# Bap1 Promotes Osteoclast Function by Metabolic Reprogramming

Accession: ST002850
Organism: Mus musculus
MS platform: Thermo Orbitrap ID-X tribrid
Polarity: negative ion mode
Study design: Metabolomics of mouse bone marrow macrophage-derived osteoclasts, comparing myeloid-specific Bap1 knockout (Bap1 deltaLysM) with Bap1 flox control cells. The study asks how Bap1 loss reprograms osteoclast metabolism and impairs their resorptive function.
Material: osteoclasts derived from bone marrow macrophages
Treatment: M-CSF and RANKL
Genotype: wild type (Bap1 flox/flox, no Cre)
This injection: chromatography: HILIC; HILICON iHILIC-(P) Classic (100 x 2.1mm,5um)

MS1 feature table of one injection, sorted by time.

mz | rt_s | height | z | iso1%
272.884 | 472 | 2.4e3 | - | -
205.035 | 472 | 2.0e3 | - | -
174.937 | 474 | 1.5e4 | - | -
338.066 | 474 | 1.3e4 | - | -
216.909 | 474 | 1.2e4 | - | -
270.926 | 474 | 1.1e4 | - | -
252.915 | 474 | 9.3e3 | - | -
98.964 | 474 | 6.5e3 | - | -
196.923 | 474 | 6.3e3 | - | -
97.959 | 474 | 5.2e3 | - | -
780.894 | 474 | 4.2e3 | 2 | 84
95.952 | 474 | 3.8e3 | - | -
781.394 | 474 | 3.7e3 | 2 | 59
336.859 | 474 | 2.7e3 | - | -
505.990 | 474 | 2.5e3 | - | -
645.093 | 474 | 2.2e3 | - | -
79.957 | 474 | 2.2e3 | - | -
384.984 | 474 | 2.1e3 | - | -
238.892 | 474 | 2.0e3 | - | -
134.916 | 474 | 1.6e3 | - | -
180.942 | 474 | 1.6e3 | - | -
96.963 | 476 | 2.5e3 | - | -
158.934 | 476 | 1.9e3 | - | -
588.075 | 478 | 2.6e4 | 1 | 17
309.506 | 478 | 1.1e4 | - | -
764.048 | 478 | 2.5e3 | - | -
218.944 | 478 | 2.1e3 | - | -
310.008 | 478 | 1.7e3 | - | -
271.228 | 478 | 1.5e3 | - | -
95.980 | 480 | 1.2e4 | - | -
488.564 | 480 | 7.0e3 | - | -
198.954 | 480 | 4.1e3 | - | -
293.534 | 480 | 3.4e3 | - | -
691.183 | 480 | 3.0e3 | - | -
260.125 | 480 | 2.8e3 | - | -
288.132 | 480 | 2.5e3 | - | -
242.115 | 480 | 2.4e3 | - | -
457.538 | 480 | 2.3e3 | - | -
489.065 | 480 | 1.9e3 | - | -
665.215 | 480 | 1.9e3 | - | -
113.055 | 480 | 1.6e3 | - | -
93.009 | 482 | 3.7e4 | - | -
116.072 | 482 | 1.3e4 | - | -
275.089 | 482 | 1.2e4 | - | -
113.036 | 482 | 9.5e3 | - | -
147.030 | 482 | 5.0e3 | - | -
235.954 | 482 | 5.0e3 | - | -
634.071 | 482 | 4.5e3 | - | -
243.062 | 482 | 3.8e3 | - | -
336.039 | 482 | 1.9e3 | - | -
511.065 | 482 | 1.7e3 | - | -
91.024 | 482 | 1.7e3 | - | -
133.052 | 482 | 1.7e3 | - | -
773.885 | 482 | 1.6e3 | - | -
135.056 | 482 | 1.5e3 | - | -
261.073 | 484 | 3.3e4 | 1 | 7
156.946 | 484 | 2.9e4 | - | -
271.057 | 484 | 1.1e4 | - | -
96.977 | 484 | 7.2e3 | - | -
731.099 | 484 | 2.0e3 | - | -
117.056 | 484 | 2.0e3 | - | -
203.056 | 484 | 1.6e3 | - | -
247.057 | 485 | 3.8e4 | 1 | 9
289.068 | 485 | 2.5e4 | 1 | 13
229.047 | 485 | 1.7e4 | - | -
91.040 | 485 | 1.2e4 | - | -
279.233 | 485 | 8.3e3 | 1 | 25
98.967 | 485 | 5.8e3 | - | -
68.017 | 485 | 4.7e3 | - | -
144.030 | 485 | 2.8e3 | - | -
137.024 | 485 | 2.8e3 | - | -
107.050 | 485 | 2.2e3 | - | -
134.036 | 485 | 2.2e3 | - | -
245.093 | 485 | 2.0e3 | - | -
201.113 | 485 | 1.7e3 | - | -
72.993 | 485 | 1.7e3 | - | -
158.036 | 485 | 1.6e3 | - | -
213.113 | 485 | 1.5e3 | - | -
88.040 | 487 | 2.7e4 | - | -
91.030 | 487 | 2.2e4 | 1 | 10
123.902 | 487 | 2.2e4 | - | -
75.009 | 487 | 2.0e4 | - | -
178.051 | 487 | 1.6e4 | - | -
272.089 | 487 | 1.4e4 | - | -
306.077 | 487 | 1.3e4 | 1 | 16
173.497 | 487 | 1.1e4 | - | -
115.051 | 487 | 1.1e4 | - | -
157.123 | 487 | 7.0e3 | - | -
269.212 | 487 | 6.6e3 | 1 | 17
103.040 | 487 | 6.2e3 | - | -
171.103 | 487 | 5.9e3 | - | -
709.117 | 487 | 5.7e3 | 1 | 51
141.021 | 487 | 5.3e3 | - | -
152.786 | 487 | 5.2e3 | - | -
152.788 | 487 | 4.8e3 | - | -
297.243 | 487 | 4.8e3 | - | -
155.046 | 487 | 4.7e3 | - | -
241.217 | 487 | 4.5e3 | - | -
77.014 | 487 | 4.2e3 | - | -
120.057 | 487 | 4.2e3 | - | -
68.127 | 487 | 3.9e3 | - | -
655.106 | 487 | 3.7e3 | - | -
84.009 | 487 | 3.5e3 | - | -
74.991 | 487 | 3.5e3 | - | -
205.160 | 487 | 3.2e3 | - | -
395.088 | 487 | 3.2e3 | - | -
248.973 | 487 | 2.9e3 | - | -
148.052 | 487 | 2.8e3 | - | -
105.046 | 487 | 2.5e3 | - | -
149.047 | 487 | 2.5e3 | - | -
157.052 | 487 | 2.5e3 | - | -
199.134 | 487 | 2.4e3 | - | -
327.309 | 487 | 2.3e3 | - | -
103.015 | 487 | 2.3e3 | - | -
169.087 | 487 | 2.3e3 | - | -
68.127 | 487 | 2.3e3 | - | -
238.109 | 487 | 2.1e3 | - | -
94.001 | 487 | 2.1e3 | - | -
148.061 | 487 | 2.1e3 | - | -
426.023 | 487 | 2.0e3 | - | -
157.062 | 487 | 2.0e3 | - | -
173.045 | 487 | 1.9e3 | - | -
151.061 | 487 | 1.9e3 | - | -
70.348 | 487 | 1.9e3 | - | -
115.062 | 487 | 1.8e3 | - | -
117.046 | 487 | 1.7e3 | - | -
187.134 | 487 | 1.7e3 | - | -
127.076 | 487 | 1.7e3 | - | -
151.040 | 487 | 1.6e3 | - | -
131.036 | 487 | 1.6e3 | - | -
146.036 | 487 | 1.6e3 | - | -
255.241 | 487 | 1.6e3 | - | -
113.989 | 487 | 1.5e3 | - | -
128.035 | 489 | 3.5e4 | - | -
89.025 | 489 | 3.2e4 | - | -
96.960 | 489 | 2.4e4 | - | -
611.173 | 489 | 2.4e4 | - | -
293.176 | 489 | 2.1e4 | 1 | 19
787.111 | 489 | 1.9e4 | 1 | 31
155.002 | 489 | 1.7e4 | - | -
116.072 | 489 | 1.4e4 | - | -
76.970 | 489 | 1.2e4 | - | -
80.965 | 489 | 1.2e4 | - | -
304.061 | 489 | 1.0e4 | - | -
227.202 | 489 | 1.0e4 | 1 | 16
162.982 | 489 | 9.6e3 | - | -
611.181 | 489 | 8.6e3 | - | -
88.004 | 489 | 8.0e3 | - | -
109.041 | 489 | 7.7e3 | - | -
127.015 | 489 | 6.5e3 | - | -
68.017 | 489 | 6.4e3 | - | -
649.098 | 489 | 6.2e3 | - | -
338.049 | 489 | 5.9e3 | - | -
68.014 | 489 | 5.6e3 | - | -
554.122 | 489 | 5.0e3 | - | -
380.015 | 489 | 4.6e3 | - | -
270.812 | 489 | 4.3e3 | - | -
305.081 | 489 | 4.1e3 | - | -
187.098 | 489 | 4.1e3 | - | -
282.252 | 489 | 4.0e3 | - | -
143.108 | 489 | 3.7e3 | - | -
144.067 | 489 | 3.1e3 | - | -
224.983 | 489 | 3.1e3 | - | -
202.079 | 489 | 2.9e3 | - | -
132.057 | 489 | 2.7e3 | - | -
221.155 | 489 | 2.7e3 | - | -
270.102 | 489 | 2.5e3 | - | -
94.013 | 489 | 2.3e3 | - | -
154.051 | 489 | 2.1e3 | - | -
296.064 | 489 | 2.1e3 | - | -
172.063 | 489 | 2.1e3 | - | -
126.020 | 489 | 2.0e3 | - | -
161.082 | 489 | 2.0e3 | - | -
111.045 | 489 | 1.9e3 | - | -
169.062 | 489 | 1.7e3 | - | -
98.026 | 489 | 1.7e3 | - | -
199.098 | 489 | 1.7e3 | - | -
227.165 | 489 | 1.6e3 | - | -
156.041 | 489 | 1.6e3 | - | -
143.046 | 489 | 1.6e3 | - | -
144.057 | 489 | 1.5e3 | - | -
277.129 | 489 | 1.5e3 | - | -
112.052 | 491 | 2.8e4 | - | -
354.061 | 491 | 1.9e4 | - | -
253.218 | 491 | 5.8e3 | - | -
809.094 | 491 | 3.7e3 | - | -
633.575 | 491 | 3.1e3 | - | -
175.025 | 491 | 2.6e3 | - | -
153.067 | 491 | 1.6e3 | - | -
141.092 | 491 | 1.6e3 | - | -
88.040 | 493 | 2.9e4 | - | -
610.113 | 493 | 1.6e3 | - | -
96.960 | 496 | 1.3e4 | - | -
91.030 | 496 | 1.2e4 | - | -
80.965 | 496 | 7.4e3 | - | -
457.048 | 496 | 2.3e3 | - | -
121.041 | 498 | 1.4e4 | - | -
191.015 | 498 | 1.2e4 | - | -
173.496 | 498 | 5.9e3 | - | -
156.941 | 498 | 2.4e3 | - | -
366.982 | 498 | 2.1e3 | - | -
87.009 | 500 | 2.3e4 | 1 | 4
86.975 | 500 | 1.4e4 | - | -
294.993 | 500 | 1.3e4 | - | -
129.019 | 500 | 9.9e3 | - | -
212.989 | 500 | 9.6e3 | - | -
147.030 | 500 | 8.7e3 | - | -
85.030 | 500 | 8.4e3 | - | -
126.989 | 500 | 7.1e3 | - | -
174.953 | 500 | 7.0e3 | - | -
173.009 | 500 | 6.6e3 | - | -
168.999 | 500 | 5.7e3 | - | -
217.016 | 500 | 5.4e3 | - | -
174.952 | 500 | 3.8e3 | - | -
213.002 | 500 | 3.3e3 | - | -
293.997 | 500 | 3.1e3 | - | -
366.985 | 500 | 3.1e3 | - | -
231.000 | 500 | 2.9e3 | - | -
564.932 | 500 | 2.0e3 | - | -
273.011 | 500 | 1.9e3 | - | -
133.052 | 500 | 1.8e3 | - | -
191.025 | 502 | 1.4e4 | - | -
191.014 | 502 | 8.3e3 | - | -
191.027 | 502 | 7.0e3 | - | -
174.961 | 502 | 6.8e3 | - | -
191.028 | 502 | 5.0e3 | - | -
604.073 | 502 | 2.2e3 | - | -
191.032 | 502 | 2.0e3 | - | -
111.010 | 502 | 1.5e3 | - | -
388.955 | 502 | 1.5e3 | - | -
86.975 | 504 | 1.6e4 | - | -
573.120 | 504 | 5.5e3 | - | -
162.893 | 504 | 2.6e3 | - | -
191.030 | 504 | 2.2e3 | - | -
442.019 | 504 | 2.1e3 | - | -
363.036 | 504 | 1.9e3 | - | -
96.977 | 506 | 7.0e3 | - | -
121.041 | 508 | 1.7e4 | - | -
93.001 | 508 | 1.7e4 | - | -
101.024 | 508 | 1.1e4 | - | -
94.990 | 508 | 3.5e3 | - | -
477.052 | 508 | 3.2e3 | - | -
304.062 | 508 | 1.9e3 | - | -
156.895 | 508 | 1.5e3 | - | -
91.040 | 510 | 9.4e3 | - | -
114.936 | 510 | 6.0e3 | - | -
526.882 | 510 | 5.0e3 | - | -
548.867 | 510 | 4.3e3 | - | -
622.066 | 510 | 2.5e3 | - | -
476.001 | 510 | 1.9e3 | - | -
161.009 | 510 | 1.7e3 | - | -
116.928 | 511 | 2.0e4 | - | -
101.024 | 511 | 1.2e4 | - | -
116.072 | 511 | 1.1e4 | - | -
535.086 | 511 | 5.9e3 | 2 | 44
316.035 | 511 | 2.1e3 | - | -
653.092 | 511 | 1.5e3 | - | -
78.959 | 513 | 9.5e3 | - | -
216.934 | 513 | 2.3e3 | - | -
103.999 | 513 | 2.3e3 | - | -
476.004 | 513 | 2.2e3 | - | -
205.035 | 513 | 2.1e3 | - | -
629.983 | 513 | 1.6e3 | - | -
123.902 | 515 | 1.6e4 | - | -
454.020 | 515 | 1.6e3 | - | -
145.052 | 517 | 1.6e3 | - | -
258.183 | 521 | 8.5e3 | - | -
176.961 | 521 | 7.5e3 | - | -
158.950 | 521 | 5.0e3 | - | -
156.950 | 521 | 4.0e3 | - | -
351.311 | 521 | 1.9e3 | - | -
128.072 | 521 | 1.5e3 | - | -
166.054 | 523 | 1.7e4 | - | -
82.041 | 523 | 7.8e3 | - | -
526.886 | 523 | 5.6e3 | - | -
173.497 | 523 | 4.1e3 | - | -
93.019 | 523 | 4.0e3 | - | -
358.906 | 523 | 2.6e3 | - | -
106.965 | 523 | 2.0e3 | - | -
96.960 | 525 | 2.5e4 | - | -
130.087 | 525 | 2.4e4 | - | -
75.009 | 525 | 1.6e4 | - | -
101.024 | 525 | 1.2e4 | - | -
200.953 | 525 | 6.8e3 | - | -
338.988 | 525 | 6.6e3 | - | -
138.935 | 525 | 4.9e3 | - | -
272.925 | 525 | 1.8e3 | - | -
111.045 | 525 | 1.6e3 | - | -
214.937 | 527 | 1.5e4 | 1 | 13
105.936 | 527 | 6.5e3 | - | -
394.884 | 527 | 5.7e3 | - | -
392.877 | 527 | 4.5e3 | - | -
485.347 | 527 | 2.5e3 | - | -
272.934 | 527 | 2.3e3 | - | -
642.067 | 527 | 2.2e3 | - | -
497.052 | 527 | 1.9e3 | - | -
345.001 | 527 | 1.7e3 | - | -
196.926 | 527 | 1.7e3 | - | -
173.009 | 528 | 3.0e3 | - | -
476.559 | 528 | 1.7e3 | - | -
594.794 | 528 | 1.5e3 | - | -
95.980 | 530 | 8.2e3 | - | -
96.970 | 532 | 2.1e4 | - | -
485.344 | 532 | 1.8e3 | - | -
325.847 | 534 | 2.1e3 | - | -
174.964 | 534 | 1.6e3 | - | -
100.986 | 536 | 4.0e4 | - | -
124.007 | 536 | 2.5e4 | - | -
144.975 | 536 | 2.1e4 | - | -
78.959 | 536 | 1.7e4 | - | -
110.985 | 536 | 1.2e4 | - | -
133.014 | 536 | 6.3e3 | - | -
146.046 | 536 | 3.9e3 | - | -
132.030 | 536 | 3.8e3 | - | -
156.950 | 536 | 3.5e3 | - | -
403.832 | 536 | 1.8e3 | - | -
164.978 | 536 | 1.7e3 | - | -
112.052 | 538 | 2.7e4 | - | -
123.902 | 538 | 2.0e4 | - | -
116.072 | 538 | 1.3e4 | - | -
95.980 | 538 | 9.9e3 | - | -
289.010 | 538 | 5.0e3 | - | -
527.074 | 538 | 2.6e3 | - | -
601.006 | 538 | 2.6e3 | - | -
83.025 | 540 | 2.9e4 | 1 | 4
116.928 | 540 | 1.9e4 | - | -
126.905 | 540 | 1.0e4 | - | -
82.041 | 540 | 7.7e3 | - | -
219.992 | 540 | 4.2e3 | - | -
274.882 | 540 | 3.6e3 | - | -
117.929 | 540 | 2.5e3 | - | -
352.046 | 540 | 2.1e3 | - | -
130.087 | 542 | 2.4e4 | - | -
818.112 | 542 | 1.5e3 | - | -
370.056 | 544 | 4.5e3 | - | -
157.949 | 544 | 4.4e3 | - | -
174.952 | 544 | 4.1e3 | - | -
93.019 | 544 | 3.6e3 | - | -
497.066 | 544 | 2.7e3 | - | -
173.046 | 544 | 1.6e3 | - | -
327.845 | 544 | 1.6e3 | - | -
123.902 | 546 | 1.7e4 | - | -
526.886 | 546 | 7.0e3 | - | -
326.845 | 546 | 6.3e3 | 2 | 32
122.044 | 546 | 1.6e3 | - | -
207.015 | 546 | 1.6e3 | - | -
305.876 | 546 | 1.6e3 | - | -
296.882 | 546 | 1.5e3 | - | -
130.087 | 547 | 2.4e4 | - | -
255.230 | 547 | 4.7e3 | - | -
572.811 | 547 | 2.0e3 | - | -
145.041 | 547 | 1.5e3 | - | -
91.040 | 549 | 9.8e3 | - | -
97.041 | 549 | 8.5e3 | - | -
612.760 | 549 | 2.0e3 | - | -
316.860 | 549 | 1.9e3 | - | -
199.957 | 549 | 1.7e3 | - | -
112.937 | 551 | 8.0e3 | - | -
140.035 | 551 | 2.4e3 | - | -
112.986 | 553 | 3.8e4 | - | -
338.988 | 553 | 3.2e3 | - | -
256.902 | 553 | 2.0e3 | - | -
122.036 | 553 | 1.8e3 | - | -
326.348 | 553 | 1.6e3 | - | -
410.859 | 553 | 1.6e3 | - | -
116.035 | 555 | 1.5e4 | - | -
116.072 | 555 | 1.2e4 | 1 | 8
88.988 | 555 | 7.6e3 | - | -
548.868 | 555 | 6.3e3 | - | -
201.136 | 555 | 4.1e3 | - | -
256.947 | 555 | 3.9e3 | - | -
270.813 | 555 | 2.9e3 | - | -
94.982 | 555 | 2.5e3 | - | -
612.756 | 555 | 1.9e3 | - | -
278.930 | 555 | 1.6e3 | - | -
128.035 | 557 | 3.4e4 | - | -
89.024 | 557 | 3.3e4 | - | -
74.025 | 557 | 2.4e4 | - | -
134.047 | 557 | 1.8e4 | - | -
121.041 | 557 | 1.6e4 | - | -
95.980 | 557 | 1.0e4 | - | -
135.045 | 557 | 8.2e3 | - | -
88.004 | 557 | 7.6e3 | - | -
174.988 | 557 | 6.9e3 | - | -
96.977 | 557 | 6.5e3 | - | -
93.019 | 557 | 4.3e3 | - | -
141.021 | 557 | 4.1e3 | - | -
140.046 | 557 | 1.5e3 | - | -
209.009 | 559 | 2.2e3 | - | -
133.052 | 559 | 1.6e3 | - | -
166.054 | 561 | 1.6e4 | - | -
170.997 | 561 | 3.7e3 | - | -
372.902 | 563 | 1.5e4 | - | -
372.890 | 563 | 2.9e3 | - | -
100.986 | 565 | 1.9e4 | - | -
101.025 | 565 | 1.2e4 | - | -
312.901 | 565 | 4.2e3 | - | -
294.890 | 567 | 3.0e3 | - | -
133.052 | 567 | 1.5e3 | - | -
93.009 | 569 | 3.8e4 | - | -
